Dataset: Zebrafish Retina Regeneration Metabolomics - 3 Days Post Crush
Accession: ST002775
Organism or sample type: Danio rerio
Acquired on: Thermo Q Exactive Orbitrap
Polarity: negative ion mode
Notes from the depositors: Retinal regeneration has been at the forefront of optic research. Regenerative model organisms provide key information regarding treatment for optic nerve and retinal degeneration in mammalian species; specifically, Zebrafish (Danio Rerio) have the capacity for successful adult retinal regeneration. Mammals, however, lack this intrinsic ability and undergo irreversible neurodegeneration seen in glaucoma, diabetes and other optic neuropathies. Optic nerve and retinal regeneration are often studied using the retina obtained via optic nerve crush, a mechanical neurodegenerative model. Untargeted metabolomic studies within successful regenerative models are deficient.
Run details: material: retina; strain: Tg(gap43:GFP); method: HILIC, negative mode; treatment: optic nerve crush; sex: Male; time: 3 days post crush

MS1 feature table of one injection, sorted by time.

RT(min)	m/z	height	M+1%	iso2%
8.47	171.029	1.6e5	-	-
8.49	319.038	1.3e5	-	-
8.51	241.086	3.5e5	-	-
8.51	227.101	2.4e5	-	-
8.53	165.040	1.9e6	6	-
8.53	413.081	5.2e5	-	-
8.53	134.017	4.8e5	-	-
8.53	105.018	3.5e5	-	-
8.53	131.034	2.0e5	-	-
8.54	195.906	1.3e6	-	-
8.54	136.107	1.2e6	-	-
8.54	319.064	8.6e5	-	-
8.54	179.056	1.6e5	-	-
8.54	236.953	1.3e5	-	-
8.56	321.061	1.3e5	-	-
8.58	124.006	1.7e5	-	-
8.59	217.003	2.2e6	-	-
8.59	159.113	1.0e6	8	-
8.59	216.135	6.8e5	9	-
8.59	234.922	1.5e5	-	-
8.59	390.102	1.0e5	-	-
8.61	219.135	1.2e5	-	-
8.63	131.082	1.0e6	6	-
8.63	91.029	2.5e5	-	-
8.63	134.865	1.6e5	-	-
8.63	305.049	1.5e5	-	-
8.65	426.023	1.9e5	-	-
8.65	333.080	1.3e5	-	-
8.65	262.990	1.3e5	-	-
8.65	289.897	1.2e5	-	-
8.65	147.946	1.2e5	-	-
8.66	210.932	6.4e5	-	-
8.66	209.934	1.7e5	-	-
8.66	174.088	1.3e5	-	-
8.68	310.903	5.7e5	21	15
8.68	232.130	2.3e5	-	-
8.68	134.864	2.2e5	-	-
8.68	238.969	1.5e5	-	-
8.68	288.910	1.2e5	-	-
8.70	173.957	3.2e5	17	-
8.70	292.947	2.4e5	-	-
8.70	292.892	2.3e5	-	-
8.70	174.954	2.2e5	-	-
8.70	273.892	2.2e5	-	-
8.70	233.924	2.2e5	-	-
8.72	136.107	1.2e6	-	-
8.72	257.975	3.6e5	-	-
8.72	286.913	3.2e5	-	-
8.73	208.935	1.7e6	-	-
8.73	272.884	1.4e6	-	-
8.73	235.954	6.3e5	-	-
8.73	117.018	5.6e5	-	-
8.73	273.884	2.8e5	-	-
8.73	313.932	2.0e5	-	-
8.73	350.861	2.0e5	-	-
8.73	290.895	1.5e5	-	-
8.75	202.120	1.8e5	-	-
8.75	447.064	1.4e5	-	-
8.75	171.029	1.1e5	-	-
8.77	989.323	1.4e5	50	-
8.79	274.142	2.2e5	-	-
8.79	260.126	1.3e5	-	-
8.80	425.082	2.0e6	13	9
8.80	482.103	4.2e5	14	-
8.80	101.023	4.1e5	-	-
8.80	221.030	2.9e5	-	-
8.80	524.168	2.3e5	45	-
8.80	239.017	1.9e5	-	-
8.82	306.067	6.6e5	21	-
8.82	633.128	6.5e5	20	10
8.82	240.052	5.5e5	9	-
8.82	271.999	3.5e5	-	-
8.82	67.906	2.9e5	-	-
8.82	324.043	2.1e5	26	-
8.82	196.895	1.6e5	-	-
8.82	668.064	1.4e5	57	-
8.82	494.158	1.3e5	44	-
8.82	419.989	1.2e5	-	-
8.84	316.060	2.2e5	-	-
8.84	327.051	1.6e5	-	-
8.84	667.066	1.5e5	-	-
8.84	655.111	1.4e5	-	-
8.84	333.029	1.2e5	51	-
8.86	115.003	1.0e6	-	-
8.86	195.051	5.0e5	-	-
8.87	270.004	8.0e5	-	-
8.89	154.058	2.1e5	-	-
8.89	137.035	1.3e5	-	-
8.89	174.954	1.1e5	-	-
8.93	252.040	4.0e5	-	-
8.94	136.107	1.1e6	-	-
8.94	171.029	1.0e5	-	-
8.96	91.029	2.5e5	-	-
9.01	505.119	3.9e5	18	-
9.03	321.115	6.3e5	17	7
9.03	134.017	5.6e5	-	-
9.03	97.040	4.0e5	-	-
9.03	406.006	1.9e5	17	-
9.03	137.035	1.7e5	-	-
9.03	274.022	1.6e5	-	-
9.03	191.987	1.6e5	-	-
9.05	168.077	1.0e6	8	-
9.05	253.988	3.2e5	-	-
9.05	309.132	3.1e5	-	-
9.05	209.998	1.8e5	-	-
9.07	136.107	1.1e6	-	-
9.07	110.071	1.3e5	-	-
9.08	84.008	5.7e5	-	-
9.08	137.035	1.8e5	-	-
9.08	319.055	1.1e5	-	-
9.10	328.028	1.5e6	6	7
9.10	155.059	4.0e5	9	-
9.10	271.002	3.6e5	12	-
9.10	350.861	1.7e5	28	-
9.12	369.591	3.0e5	28	-
9.12	575.184	2.8e5	44	-
9.12	605.195	2.3e5	37	-
9.12	329.028	1.4e5	-	-
9.14	389.092	1.6e5	-	-
9.15	91.029	2.9e5	-	-
9.15	209.934	1.9e5	-	-
9.17	208.935	1.9e6	-	-
9.22	242.873	1.5e5	-	-
9.24	240.871	3.6e5	-	-
9.26	283.029	5.7e5	6	-
9.26	238.982	2.1e5	-	-
9.26	381.002	1.1e5	-	-
9.28	236.993	7.0e5	12	18
9.28	343.038	2.7e5	-	-
9.28	237.871	2.3e5	-	-
9.28	239.872	1.3e5	-	-
9.29	202.026	2.0e6	16	7
9.29	187.010	5.3e5	7	-
9.33	254.949	4.3e5	14	19
9.33	236.053	3.3e5	13	-
9.33	379.005	3.2e5	29	-
9.33	238.870	2.3e5	-	-
9.33	296.075	1.9e5	-	-
9.33	236.871	1.3e5	-	-
9.35	101.023	3.3e5	-	-
9.36	234.872	2.1e5	-	-
9.38	359.016	1.4e5	-	-
9.38	656.211	1.3e5	66	-
9.43	282.024	1.3e5	-	-
9.45	101.023	3.3e5	-	-
9.48	338.990	2.5e5	-	-
9.54	135.029	6.5e5	-	-
9.55	101.023	3.3e5	-	-
9.59	222.015	1.8e5	-	-
9.66	240.970	1.6e5	-	-
9.66	106.040	1.3e5	-	-
9.66	217.989	1.2e5	-	-
9.68	84.008	5.6e5	-	-
9.68	104.024	2.5e5	-	-
9.68	108.019	1.0e5	-	-
9.69	235.954	8.2e5	-	-
9.69	210.932	7.7e5	-	-
9.69	257.975	6.2e5	-	-
9.69	91.029	3.1e5	-	-
9.69	99.925	1.1e5	-	-
9.71	136.107	1.0e6	-	-
9.71	154.066	1.7e5	-	-
9.75	116.926	3.2e5	-	-
9.75	91.029	2.9e5	-	-
9.82	101.023	3.2e5	-	-
9.82	273.892	2.8e5	-	-
9.85	136.107	9.7e5	-	-
9.87	97.040	4.6e5	-	-
9.87	312.052	1.9e5	-	-
9.87	255.881	1.3e5	-	-
9.89	135.029	5.3e5	-	-
9.89	101.023	3.2e5	-	-
9.89	220.996	1.5e5	-	-
9.89	132.066	1.0e5	-	-
9.92	242.967	1.0e5	-	-
9.94	91.029	2.8e5	-	-
9.97	158.938	2.2e6	-	-
9.97	136.107	9.0e5	-	-
9.97	137.035	1.6e5	-	-
9.97	99.008	1.1e5	-	-
10.04	97.040	4.9e5	-	-
10.04	406.006	1.3e5	-	-
10.08	136.107	9.2e5	-	-
10.10	118.040	1.8e5	-	-
10.11	262.990	2.0e5	-	-
10.15	101.023	3.3e5	-	-
10.15	122.035	2.0e5	-	-
10.20	91.029	3.3e5	-	-
10.20	156.998	1.2e5	-	-
10.30	104.024	2.7e5	-	-
10.30	134.017	2.3e5	-	-
10.30	119.024	1.4e5	-	-
10.32	136.107	8.9e5	-	-
10.32	97.040	4.6e5	-	-
10.36	156.998	1.3e5	-	-
10.39	137.035	1.6e5	-	-
10.43	136.107	8.8e5	-	-
10.43	236.066	6.6e5	-	-
10.43	156.998	1.2e5	-	-
10.44	331.114	2.1e5	-	-
